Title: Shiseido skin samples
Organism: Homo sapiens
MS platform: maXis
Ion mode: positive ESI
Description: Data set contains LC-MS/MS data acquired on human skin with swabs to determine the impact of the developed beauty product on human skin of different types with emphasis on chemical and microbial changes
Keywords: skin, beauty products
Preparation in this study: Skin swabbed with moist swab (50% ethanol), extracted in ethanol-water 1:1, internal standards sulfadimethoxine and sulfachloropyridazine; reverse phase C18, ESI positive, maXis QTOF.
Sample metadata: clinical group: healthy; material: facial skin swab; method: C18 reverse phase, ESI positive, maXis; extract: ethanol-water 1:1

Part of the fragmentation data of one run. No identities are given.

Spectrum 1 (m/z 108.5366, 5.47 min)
#mass;int
100.1928;17
100.0356;35
99.5304;34
98.5152;100
90.5240;92
87.0041;36

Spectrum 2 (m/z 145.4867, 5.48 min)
#mass;int
143.9787;25
133.9780;100
124.9719;22
123.9650;17
123.0161;26
115.9676;79
106.9651;42
96.0817;23

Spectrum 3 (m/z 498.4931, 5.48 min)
#mass;int
498.4970;100
495.2738;34
472.9405;33
470.2176;33
469.2253;43
467.9964;59
451.8171;36
449.8238;42
446.8590;36
446.2195;46
446.1625;44
436.4316;52
433.8083;52
428.5052;56
404.9643;31
397.3770;54
395.9740;43
393.1556;35
386.4756;31
383.8557;44
372.8087;47
342.8914;31
339.2308;32
321.9323;46
308.9111;35
289.0275;31
271.9183;44
247.9352;38

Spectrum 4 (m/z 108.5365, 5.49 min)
#mass;int
100.0334;100
89.9614;48
88.0236;56
87.0006;58
77.9992;67

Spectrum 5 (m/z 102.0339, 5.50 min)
#mass;int
97.0265;15
88.0240;100
84.9590;60
79.0182;51

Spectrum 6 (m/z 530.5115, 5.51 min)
#mass;int
528.5093;25
527.3337;32
516.4891;33
507.8316;39
507.4931;100
505.0436;34
499.0264;42
498.4858;41
498.3483;23
482.8515;26
474.8066;34
470.2838;33
461.2714;27
454.9345;22
450.8401;28
425.0915;37
415.2420;47
408.6847;40
383.1075;31
374.3140;46
358.8886;27
320.8681;26
280.9197;30
247.1447;33
243.9326;39
226.8988;38
204.1477;25
186.9910;24

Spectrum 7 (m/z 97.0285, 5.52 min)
#mass;int
78.9951;100

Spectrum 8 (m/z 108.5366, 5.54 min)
#mass;int
102.0180;15
97.9939;100
97.8723;34
97.0267;41
91.0279;79
87.0045;76

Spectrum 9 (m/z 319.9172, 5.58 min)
#mass;int
317.3795;34
315.2981;18
308.9071;25
307.9317;39
299.9009;24
292.9004;18
290.9571;23
290.9024;46
278.9358;21
278.8647;38
267.1179;29
241.9405;100
236.8636;50
232.9400;28
224.9279;43
218.9002;44
209.1161;35
206.1260;11
197.9131;47
196.9158;35
174.9054;42
167.0413;35

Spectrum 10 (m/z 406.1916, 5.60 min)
#mass;int
406.1934;100
404.2059;2
390.1802;3
389.1835;6
388.8911;10
388.2339;2
388.1830;23
380.8547;3
375.8692;2
370.8811;2
367.8765;2
367.3667;2
352.8826;2
325.2292;3
321.8482;4
314.8431;3
310.9286;2
296.1890;2
288.0570;2
285.8599;2
268.0123;2
266.9577;2
259.1549;3
242.1084;2
242.0089;2
223.1112;2
221.0217;2
196.9090;2

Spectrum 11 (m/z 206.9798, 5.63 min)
#mass;int
206.9837;58
193.9715;48
189.0425;28
188.9733;100
87.0434;54

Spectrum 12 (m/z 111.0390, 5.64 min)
#mass;int
100.0312;24
99.0227;29
88.1196;5
88.0881;7
88.0236;100
87.0046;29
79.0164;54

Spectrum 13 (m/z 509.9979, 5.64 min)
#mass;int
508.3033;22
507.4985;100
507.3875;41
499.4899;29
498.5015;72
493.2292;25
465.7602;26
462.4521;32
453.9614;26
451.9892;27
451.4841;38
446.3474;28
446.3128;26
440.4908;27
425.8407;32
402.8494;33
395.1967;29
365.1981;38
357.2417;27
319.9403;24
303.1002;35
263.8745;29
247.9426;38
245.9336;46
235.1293;35
229.9207;53
117.0932;33
101.0580;28

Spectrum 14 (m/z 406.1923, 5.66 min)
#mass;int
406.1921;100
401.1501;6
397.2098;6
396.2397;6
394.8563;6
389.8472;8
388.8918;12
388.1797;40
387.8475;8
386.8904;11
386.2787;7
386.0201;8
383.7435;7
372.9007;6
368.8725;14
367.8744;7
345.1928;7
328.9348;6
309.8843;10
294.1763;6
281.1940;8
277.1853;10
274.9077;6
253.8853;6
241.9409;8
233.9395;6
215.1607;7
95.0856;9

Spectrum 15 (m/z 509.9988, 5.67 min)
#mass;int
508.3079;16
508.0015;21
507.5040;100
506.9893;15
504.1052;16
502.8123;16
498.4937;89
493.9103;16
488.9938;15
471.7997;16
463.5041;21
461.8071;14
460.9874;14
452.8033;18
451.4900;44
448.8401;31
433.9338;16
386.4775;17
360.8654;18
339.9696;22
321.9384;17
319.9314;25
318.3450;18
277.0952;13
225.1787;20
194.9507;20
171.1197;14
153.0059;17

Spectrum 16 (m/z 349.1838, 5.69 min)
#mass;int
349.1795;100
347.3001;7
342.3811;13
340.3916;21
338.2086;12
333.8950;15
331.2965;8
329.9043;21
328.9203;9
320.8688;15
303.1757;13
290.9039;20
286.9908;3
284.9847;4
276.1393;20
272.8937;17
272.8618;11
268.2502;8
262.9143;16
251.0880;19
226.0189;20
218.0513;3
216.8739;22
195.8732;13
195.1695;14
140.0382;48

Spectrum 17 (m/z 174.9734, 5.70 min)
#mass;int
174.9745;100
164.9595;14
157.9590;9
156.9712;36
130.0404;7
87.0520;3
84.9575;9

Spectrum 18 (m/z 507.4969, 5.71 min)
#mass;int
507.4969;100
504.7649;12
503.7884;14
499.4905;16
498.9999;12
498.5859;11
498.5015;26
493.4388;11
460.3170;12
457.1423;15
452.7939;16
451.9828;11
451.4912;26
434.9226;11
433.9525;12
421.2029;12
409.8974;14
395.9013;11
395.4850;13
386.8051;17
368.8761;16
361.8669;12
359.9447;11
327.0570;11
321.9277;22
271.8406;15
134.9899;11
133.0860;17

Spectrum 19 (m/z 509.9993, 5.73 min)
#mass;int
508.0059;17
507.6816;12
507.4939;100
500.4717;12
498.8570;13
498.4973;15
494.2964;14
492.7961;10
490.2785;15
479.8785;12
478.2623;10
472.8182;12
472.7882;11
454.9395;13
451.4893;13
443.0067;15
426.4385;10
409.9694;11
400.8357;16
397.2301;13
387.7864;16
368.8704;13
357.8057;10
268.9291;14
265.9421;11
231.0926;10
226.9513;10
133.1118;14

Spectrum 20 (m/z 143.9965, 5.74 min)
#mass;int
143.9946;56
138.9872;41
133.9957;22
133.9749;8
126.9985;24
125.9851;100
124.9778;63
122.0272;35
120.9856;76
85.0935;22
84.9896;58
84.9576;58

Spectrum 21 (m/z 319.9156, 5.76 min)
#mass;int
318.2612;12
317.7325;19
311.9360;14
308.9221;24
301.8985;20
300.9168;17
299.9030;7
292.9325;13
290.8944;19
289.8960;36
285.9069;28
279.8813;21
278.9203;22
277.0887;16
276.9183;32
273.9372;25
269.9191;21
264.8637;9
258.1389;28
251.9051;22
244.8243;8
241.9395;100
232.9364;47
223.9267;29
221.9293;20
214.9230;42
194.9052;16

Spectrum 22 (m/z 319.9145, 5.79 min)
#mass;int
308.9054;54
306.9027;66
305.2446;36
300.9123;57
300.8760;20
299.9196;32
295.9250;25
293.7076;16
289.1485;32
288.8932;29
284.9437;32
284.8985;48
283.1714;22
282.0230;34
278.9070;49
270.0434;23
267.9120;26
245.8762;44
241.9440;70
240.9998;30
232.9326;100
223.9328;38
205.9188;40
200.1525;30
197.0534;36
188.9038;24
187.9053;23
175.1468;23

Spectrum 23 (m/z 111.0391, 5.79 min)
#mass;int
100.0325;44
97.0269;100
96.0090;59

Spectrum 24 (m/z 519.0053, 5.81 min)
#mass;int
519.0022;19
516.5155;24
509.9935;20
509.4834;14
507.4946;100
498.4922;51
497.7631;16
492.8838;15
480.5055;14
467.2413;15
453.9411;13
452.0128;15
434.8546;13
407.9425;13
395.4857;13
389.7702;15
381.2279;18
368.4534;16
361.7917;18
285.1071;16
285.0600;20
268.0058;13
182.1335;16
177.1129;13
161.1193;14
159.1031;21
107.9819;15
91.0585;15

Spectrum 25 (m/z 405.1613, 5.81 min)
#mass;int
405.1611;100
396.6964;8
395.1346;8
389.8422;8
388.9542;8
388.9106;12
387.1516;25
386.8766;9
370.8755;14
369.1320;21
351.1252;14
347.3607;9
328.0112;9
310.3678;9
299.9147;8
293.3606;13
291.8592;10
283.8531;12
277.0003;18
262.8491;10
249.0696;9
240.9867;15
232.9341;10
222.9858;9
205.8768;11
187.9064;12
155.0389;9
139.0538;8

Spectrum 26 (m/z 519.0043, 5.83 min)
#mass;int
519.0051;49
510.0010;15
508.0124;19
507.4933;100
504.6606;13
499.5107;12
492.9529;15
489.9759;19
485.4156;14
482.4639;19
471.8221;13
455.8178;16
433.9317;13
428.8709;12
427.1491;12
382.3865;15
342.9393;15
321.9346;13
320.9203;24
317.8469;14
297.3434;13
292.6802;15
288.0065;11
271.9807;16
228.9205;15
214.9245;14
190.9800;15
161.1346;19

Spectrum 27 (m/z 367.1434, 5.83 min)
#mass;int
367.1432;100
360.1712;12
350.1325;15
343.1525;19
340.8439;16
334.4156;9
332.8582;12
324.1879;14
321.1194;17
314.8736;14
305.1877;9
300.9869;9
297.1987;16
287.1904;46
286.3284;11
279.8961;16
279.1829;17
277.1671;15
277.0901;9
266.9618;12
261.1765;23
259.1093;12
252.0897;12
249.2181;9
246.9916;9
229.0162;16
223.1323;10
193.9832;10

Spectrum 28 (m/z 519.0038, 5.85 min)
#mass;int
516.5053;15
511.0190;20
509.9921;11
509.0593;12
508.4856;10
507.4999;100
505.7451;10
503.4099;10
498.9927;28
498.4901;23
472.8694;10
466.8082;16
463.1174;9
452.8136;9
429.8359;11
429.0076;10
412.3330;9
407.4961;12
399.8183;9
365.1414;13
363.3553;9
330.8749;10
321.9146;15
299.9669;10
270.9240;12
248.9172;10
234.9625;9
147.1048;12

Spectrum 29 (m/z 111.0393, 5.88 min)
#mass;int
109.0335;9
105.0248;25
97.0266;66
96.0084;68
88.0222;100
87.0102;15

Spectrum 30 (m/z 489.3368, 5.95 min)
#mass;int
489.3393;100
487.3108;2
486.8010;1
473.3815;3
469.1545;2
467.9697;2
464.8658;2
446.8354;2
443.8784;1
428.8452;1
392.8266;2
382.3608;3
365.1580;3
357.7882;1
340.8037;2
325.1935;2
318.8393;3
314.8498;2
313.9095;2
293.8964;2
285.0995;2
272.8785;2
264.1789;2
236.8925;3
223.9846;2
202.1052;2
175.0513;2
95.0846;3

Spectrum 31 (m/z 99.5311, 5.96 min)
#mass;int
97.0292;100
88.0220;51
82.0235;17
81.0169;5
80.9782;14
79.0144;5

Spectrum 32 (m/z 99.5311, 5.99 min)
#mass;int
97.0295;100
96.0090;12
91.0724;12
88.0232;76
82.0147;30
79.0173;9

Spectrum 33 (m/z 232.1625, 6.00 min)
#mass;int
232.1602;100
212.9145;24
189.1090;25
181.9153;44
159.1198;20
158.9304;27
135.0930;27

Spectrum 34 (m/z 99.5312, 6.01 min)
#mass;int
97.0293;52
91.0256;20
90.0050;28
88.0219;100
79.0205;52

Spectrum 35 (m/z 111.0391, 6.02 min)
#mass;int
91.0241;67
74.9738;100

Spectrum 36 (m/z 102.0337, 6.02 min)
#mass;int
88.0221;54
84.9601;100
81.0154;37
79.0170;31

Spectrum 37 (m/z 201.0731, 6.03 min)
#mass;int
201.0747;100
191.9445;38
159.9731;20

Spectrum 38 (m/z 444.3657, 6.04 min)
#mass;int
444.3669;100
442.1711;18
432.8436;9
429.8490;9
427.3239;7
427.1598;6
419.2395;10
414.1703;13
410.8271;10
400.2187;8
393.8355;10
392.4036;9
389.3460;15
378.2258;11
360.8721;8
359.3781;11
346.8462;15
336.8779;10
327.0986;9
312.8382;7
272.9254;11
267.0998;11
262.9182;16
242.1166;8
200.1701;8
199.1696;18
174.9682;10
171.1375;26

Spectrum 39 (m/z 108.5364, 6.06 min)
#mass;int
108.5393;31
99.5301;100
98.5140;94
92.0273;25
89.9592;6
88.0241;58

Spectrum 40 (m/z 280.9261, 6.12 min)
#mass;int
278.9340;24
278.1729;23
271.9205;100
270.9204;88
270.0630;26
269.9204;38
268.9262;7
259.0475;29
250.9448;22
246.8955;42
242.9430;38
242.9078;65
237.0174;50
234.9603;35
225.8894;79
223.8719;42
213.9233;31
212.9527;38
198.9228;35
196.9088;42
193.9482;42
186.9644;35
186.8136;5
184.9415;52
181.1547;47

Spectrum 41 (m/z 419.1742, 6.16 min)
#mass;int
419.1731;100
401.1617;23
399.9874;6
398.8604;7
397.1667;7
388.6860;8
384.1524;5
383.1587;8
374.8488;6
371.3755;8
365.1465;13
363.1618;7
353.7492;11
352.3567;7
342.3077;6
341.2637;19
339.3870;9
338.8971;7
331.8850;8
300.9217;7
297.0642;7
288.1185;6
281.0940;6
276.9997;9
269.1154;7
258.9924;9
227.9738;7
221.1606;10

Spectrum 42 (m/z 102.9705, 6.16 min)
#mass;int
102.9714;71
100.0340;83
97.0286;100
88.0238;84
84.9600;24
79.0162;18

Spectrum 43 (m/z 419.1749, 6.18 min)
#mass;int
419.1722;100
404.1576;14
402.1672;20
401.1639;13
388.2859;12
385.1590;15
384.1607;16
383.1751;17
382.3707;12
375.3587;17
373.3390;12
370.3701;16
369.8701;11
367.1744;12
365.1319;26
361.0160;13
353.1105;9
341.2634;15
338.9259;20
331.4021;12
311.8720;13
300.9186;9
299.0989;11
295.0172;31
272.8904;15
259.9974;12
258.9892;20
222.9710;34

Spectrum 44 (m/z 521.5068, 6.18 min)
#mass;int
519.0137;14
514.9766;16
510.0212;19
508.1395;16
507.4996;100
498.9934;20
498.5014;33
495.9988;18
494.7646;15
492.8199;19
481.0555;17
453.1361;20
451.9622;14
448.9905;15
443.8334;14
436.3450;14
432.8622;15
426.8344;22
404.2915;17
347.9544;18
346.8673;17
331.8848;19
313.1956;17
309.9664;14
308.2951;17
301.9073;17
271.1607;18
233.0847;14

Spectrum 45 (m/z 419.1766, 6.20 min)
#mass;int
419.1776;100
417.2509;11
407.8817;21
407.3533;12
405.2656;9
401.1707;36
383.1743;20
382.3463;13
375.2323;11
370.8683;10
368.8749;9
366.1450;13
360.3560;12
359.8730;9
345.3325;11
343.8877;9
341.2693;10
338.2250;10
334.2462;14
323.8993;11
321.8654;10
321.3728;14
307.0898;10
302.9003;16
277.0056;10
258.9970;9
222.9687;14
84.0556;10

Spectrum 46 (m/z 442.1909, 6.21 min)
#mass;int
437.1895;100
426.0976;18
424.2128;24
424.1681;15
422.1757;20
420.1753;18
419.4361;21
419.1743;57
414.8255;33
409.1757;16
401.1613;26
396.8555;21
395.8530;20
386.1758;15
383.1580;75
370.2049;22
365.1383;29
363.3108;22
316.8402;14
300.8553;23
287.7855;10
280.9835;27
258.9932;19
225.1222;21
222.9740;9
212.9233;19
203.1392;28
95.0515;19

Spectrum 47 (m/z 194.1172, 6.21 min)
#mass;int
194.1140;69
191.1101;73
181.9763;53
177.0055;30
174.9713;100
166.0981;36
140.9599;44
89.0628;50

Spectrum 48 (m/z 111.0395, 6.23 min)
#mass;int
90.0030;26
88.0247;25
82.0232;30
79.0189;100
77.9977;24

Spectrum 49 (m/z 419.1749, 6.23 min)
#mass;int
419.1796;100
405.0711;14
401.1902;8
401.1306;15
399.8616;8
394.9109;9
391.8509;9
383.8498;9
383.1490;10
369.8675;9
368.2292;13
366.1493;11
365.1479;14
352.8607;9
347.1301;10
334.1257;13
320.8634;14
304.9968;10
291.8546;9
291.0212;10
277.0051;10
267.8436;15
260.9114;11
253.0675;8
227.2042;25
222.9716;10
220.9372;9
206.1393;9

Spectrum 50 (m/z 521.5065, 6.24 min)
#mass;int
514.7726;19
511.2959;15
510.9967;17
509.9954;23
507.9959;35
507.4921;100
506.8067;19
502.0161;21
499.4879;18
498.4978;56
492.1190;20
453.9482;20
433.9497;15
427.3039;19
421.7130;16
395.7180;17
349.8922;15
342.9438;15
333.8648;20
322.8971;17
319.8613;27
276.0859;17
270.1683;18
251.1696;17
188.9863;19
185.9491;16
177.9789;18
177.0322;19

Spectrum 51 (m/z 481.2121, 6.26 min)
#mass;int
481.2130;100
479.0984;5
475.3089;6
464.8791;5
450.8640;7
419.2607;9
401.2720;8
393.8270;3
392.8198;5
386.8985;4
376.2515;5
375.2542;9
369.7133;12
341.4001;12
332.8787;5
331.2197;6
314.8514;7
288.8460;5
274.9129;7
267.0801;7
263.0820;6
261.1689;9
251.0750;7
243.1591;8
225.1499;8
198.9487;9
123.1207;7
89.0571;9
